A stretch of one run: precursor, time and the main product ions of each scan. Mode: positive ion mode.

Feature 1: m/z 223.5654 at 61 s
Top [50-100%]: 149.0477 / 155.0163 / 182.0274. High [20-50%]: 84.0456 / 148.0399 / 154.0330 / 163.0210 / 165.0003 / 191.0156 / 208.0441. Mid [5-20%]: 120.0446 / 127.0209 / 136.0214 / 149.0081 / 150.0515 / 162.0375 / 164.0156 / 183.0328.

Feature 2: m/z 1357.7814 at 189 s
Top [50-100%]: 325.1139. High [20-50%]: 145.0487 / 163.0604. Mid [5-20%]: 127.0394 / 326.1133 / 487.1646 / 649.2179. Low [0-5%]: 85.0303 / 164.0629 / 289.0897 / 327.1218 / 488.1658 / 650.2258.

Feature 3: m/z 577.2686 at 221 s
Top [50-100%]: 201.1231. Mid [5-20%]: 86.0977 / 127.0883 / 129.1033 / 131.0821 / 136.0773 / 141.1024 / 155.0814 / 156.1018 / 202.1247 / 229.1187 / 233.1273 / 289.1337 / 384.1795 / 384.6792 / 507.2342. Low [0-5%]: 187.1438 / 202.0803.

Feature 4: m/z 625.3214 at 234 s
Top [50-100%]: 622.0288. High [20-50%]: 623.0322. Mid [5-20%]: 540.0063. Low [0-5%]: 475.9933 / 477.9888 / 558.0166.

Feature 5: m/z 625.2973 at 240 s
Top [50-100%]: 622.0291. High [20-50%]: 623.0327. Mid [5-20%]: 477.9905 / 540.0062. Low [0-5%]: 393.9705 / 475.9950 / 558.0159.

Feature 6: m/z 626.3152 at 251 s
Top [50-100%]: 623.0317. High [20-50%]: 624.0331. Mid [5-20%]: 541.0117. Low [0-5%]: 136.0759 / 201.1237 / 477.9917 / 478.9903 / 540.0052 / 622.0278.

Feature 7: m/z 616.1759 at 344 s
Top [50-100%]: 616.1769. High [20-50%]: 557.1650. Mid [5-20%]: 540.0096 / 555.1612 / 558.1679. Low [0-5%]: 221.1546 / 393.9682 / 475.9835 / 558.0157 / 559.1713 / 559.2747 / 614.1857.

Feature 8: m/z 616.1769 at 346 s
Top [50-100%]: 616.1771. High [20-50%]: 557.1643. Mid [5-20%]: 558.1667 / 614.1779. Low [0-5%]: 393.9694 / 455.9904 / 477.9893 / 498.1512 / 499.1583 / 540.0003 / 555.1678 / 556.1799 / 558.0165.

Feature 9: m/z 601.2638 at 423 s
Top [50-100%]: 601.2630. Mid [5-20%]: 270.9865 / 288.9967. Low [0-5%]: 198.9657 / 271.9867 / 339.2887 / 340.3030 / 345.0236 / 346.0233.

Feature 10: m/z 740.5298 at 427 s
Top [50-100%]: 740.5283. Mid [5-20%]: 601.2619 / 602.2735 / 722.5228.

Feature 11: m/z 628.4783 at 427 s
Top [50-100%]: 628.4771. Mid [5-20%]: 418.2798. Low [0-5%]: 625.0378.

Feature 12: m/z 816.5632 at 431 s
Top [50-100%]: 816.5615. High [20-50%]: 184.0730. Low [0-5%]: 185.0751 / 512.3318 / 798.5477 / 799.5566.

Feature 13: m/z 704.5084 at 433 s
Top [50-100%]: 704.5094. Low [0-5%]: 400.2734 / 418.2809 / 522.3791 / 644.0131 / 701.3790.

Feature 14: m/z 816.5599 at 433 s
Top [50-100%]: 816.5634. High [20-50%]: 184.0734. Low [0-5%]: 125.0014 / 185.0750 / 798.5554 / 799.5681.

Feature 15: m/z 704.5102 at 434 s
Top [50-100%]: 704.5092. Low [0-5%]: 184.0751 / 400.2667 / 522.3856.

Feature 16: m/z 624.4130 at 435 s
Top [50-100%]: 622.0286. Mid [5-20%]: 540.0062. Low [0-5%]: 477.9897 / 558.0157.

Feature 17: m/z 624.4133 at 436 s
Top [50-100%]: 622.0292. Mid [5-20%]: 540.0068. Low [0-5%]: 393.9703 / 475.9928 / 477.9898 / 558.0165.

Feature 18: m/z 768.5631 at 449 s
Top [50-100%]: 768.5612. Mid [5-20%]: 750.5565. Low [0-5%]: 137.0596 / 277.1839 / 456.3719 / 474.3818 / 751.5517 / 752.5500.

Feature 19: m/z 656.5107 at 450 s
Top [50-100%]: 656.5097. Low [0-5%]: 149.0930 / 165.0903 / 211.1483 / 263.1749 / 265.1971 / 418.2841 / 474.3841 / 475.3792 / 553.2986 / 567.3120.

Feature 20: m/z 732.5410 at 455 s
Top [50-100%]: 732.5426. Mid [5-20%]: 729.4188. Low [0-5%]: 184.0749 / 428.2993 / 446.3139 / 522.3788 / 730.4269.

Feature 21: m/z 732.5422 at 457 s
Top [50-100%]: 732.5413. Mid [5-20%]: 184.0728 / 729.4215 / 730.4219.

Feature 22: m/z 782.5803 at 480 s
Top [50-100%]: 782.5786. Mid [5-20%]: 184.0724 / 750.5504. Low [0-5%]: 751.5395.

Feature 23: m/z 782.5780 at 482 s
Top [50-100%]: 782.5782. Low [0-5%]: 184.0737.

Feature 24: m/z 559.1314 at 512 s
Top [50-100%]: 559.1310. Mid [5-20%]: 184.8857 / 346.7867 / 486.4280. Low [0-5%]: 80.9493 / 123.1185.

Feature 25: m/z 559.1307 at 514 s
Top [50-100%]: 559.1301. Mid [5-20%]: 184.8872 / 486.4238.

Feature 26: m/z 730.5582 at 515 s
Top [50-100%]: 730.5627. Mid [5-20%]: 625.4750.

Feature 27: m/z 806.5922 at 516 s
Top [50-100%]: 806.5922. Low [0-5%]: 184.0737 / 184.8905 / 504.3730 / 520.3605 / 521.3693 / 522.3762.

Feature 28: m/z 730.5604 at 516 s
Top [50-100%]: 730.5642. Mid [5-20%]: 428.3308 / 507.3658 / 625.4793.

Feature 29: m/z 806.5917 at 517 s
Top [50-100%]: 806.5921. Low [0-5%]: 184.0753 / 502.3464 / 504.3674 / 520.3702 / 522.3781 / 804.5526.

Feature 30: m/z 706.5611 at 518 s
Top [50-100%]: 706.5641. Low [0-5%]: 184.8881 / 496.3654.

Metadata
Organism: Kyphosus hawaiiensis
Instrument: maXis
Preparation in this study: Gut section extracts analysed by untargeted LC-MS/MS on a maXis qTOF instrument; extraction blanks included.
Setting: farmed
Material: stomach
Treatment: Sargassum diet
Dataset: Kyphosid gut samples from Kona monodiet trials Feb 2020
